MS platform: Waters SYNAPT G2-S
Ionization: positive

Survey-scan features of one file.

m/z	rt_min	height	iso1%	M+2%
708.1361	20.30	4.5e2	-	-
213.2405	20.30	3.7e2	-	-
413.2660	20.30	3.5e2	-	-
764.2059	20.30	3.1e2	-	-
837.7556	20.36	4.7e2	-	-
527.2430	20.36	4.2e2	-	-
319.2820	20.36	3.4e2	-	-
665.4556	20.36	3.4e2	-	-
814.6362	20.36	3.1e2	-	-
335.1230	20.36	2.5e2	-	-
728.2229	20.44	7.5e2	49	-
710.1925	20.44	6.3e2	-	-
237.2343	20.44	5.5e2	-	-
210.1753	20.44	5.1e2	-	-
347.3151	20.44	4.5e2	-	-
585.2807	20.44	4.1e2	-	-
707.1433	20.44	4.1e2	-	-
681.4902	20.44	3.8e2	-	-
246.1256	20.44	3.6e2	-	-
688.5213	20.44	3.3e2	-	-
296.2943	20.50	4.4e2	-	-
401.2638	20.50	3.7e2	-	-
381.1063	20.50	3.0e2	-	-
381.2513	20.50	2.8e2	-	-
792.6666	20.50	2.7e2	-	-
552.6302	20.55	5.6e2	-	-
629.3067	20.55	4.6e2	-	-
483.2160	20.55	4.5e2	-	-
526.4288	20.55	3.5e2	-	-
311.2022	20.63	4.3e2	-	-
709.1284	20.63	4.3e2	-	-
665.4165	20.63	4.1e2	-	-
371.3255	20.63	3.4e2	-	-
546.3980	20.63	3.3e2	-	-
723.4619	20.63	3.2e2	-	-
155.0871	20.69	6.3e2	-	-
567.3248	20.69	5.6e2	-	-
533.3461	20.69	5.5e2	-	-
849.4382	20.69	3.0e2	-	-
584.4673	20.77	3.5e2	-	-
179.1152	20.77	3.4e2	-	-
751.5634	20.77	3.0e2	-	-
505.1039	20.77	3.0e2	-	-
614.1889	20.83	5.5e2	-	-
621.3886	20.83	3.9e2	-	-
753.2360	20.83	3.8e2	-	-
551.5022	20.83	3.5e2	-	-
166.1088	20.83	3.4e2	-	-
291.9940	20.83	2.6e2	-	-
178.8729	20.83	2.2e2	-	-
837.2408	20.91	7.7e2	-	-
689.1875	20.91	5.6e2	-	-
182.1731	20.91	5.5e2	-	-
706.1411	20.91	4.2e2	-	-
266.1951	20.91	2.4e2	-	-
252.1706	20.97	4.5e2	-	-
680.4788	20.97	3.6e2	-	-
808.7450	20.97	2.7e2	-	-
763.2065	21.03	7.9e2	-	-
222.1699	21.03	5.5e2	-	-
274.1701	21.03	3.7e2	-	-
696.4336	21.03	3.7e2	-	-
220.1697	21.03	3.5e2	-	-
717.3688	21.03	3.1e2	-	-
834.7446	21.03	2.9e2	-	-
391.3415	21.03	2.6e2	-	-
497.2337	21.11	9.9e2	-	-
838.7758	21.11	4.1e2	-	-
149.0440	21.11	4.1e2	-	-
711.2037	21.11	3.8e2	-	-
241.2347	21.11	3.4e2	-	-
805.2426	21.16	6.1e2	-	-
829.6620	21.16	5.5e2	-	-
611.3516	21.16	4.0e2	-	-
224.1641	21.16	4.0e2	-	-
652.4077	21.16	3.7e2	-	-
224.0589	21.16	3.7e2	-	-
788.6035	21.16	3.6e2	-	-
261.1951	21.16	3.3e2	-	-
224.1278	21.16	3.2e2	-	-
825.7685	21.16	2.2e2	-	-
614.1820	21.24	8.6e2	-	-
727.2335	21.24	7.9e2	-	-
848.7614	21.24	4.8e2	-	-
250.1908	21.24	4.5e2	-	-
600.4636	21.24	4.0e2	-	-
570.5920	21.24	3.4e2	-	-
170.1174	21.24	3.4e2	-	-
122.9804	21.24	2.4e2	-	-
764.2053	21.30	5.2e2	-	-
787.6002	21.30	3.9e2	-	-
820.7345	21.30	3.8e2	-	-
786.6070	21.30	3.4e2	-	-
207.1491	21.30	3.3e2	-	-
345.1659	21.30	3.3e2	-	-
479.2754	21.30	2.5e2	-	-
306.3088	21.38	7.7e2	-	-
237.1605	21.38	5.3e2	-	-
211.1811	21.38	4.0e2	-	-
329.1932	21.38	3.6e2	-	-
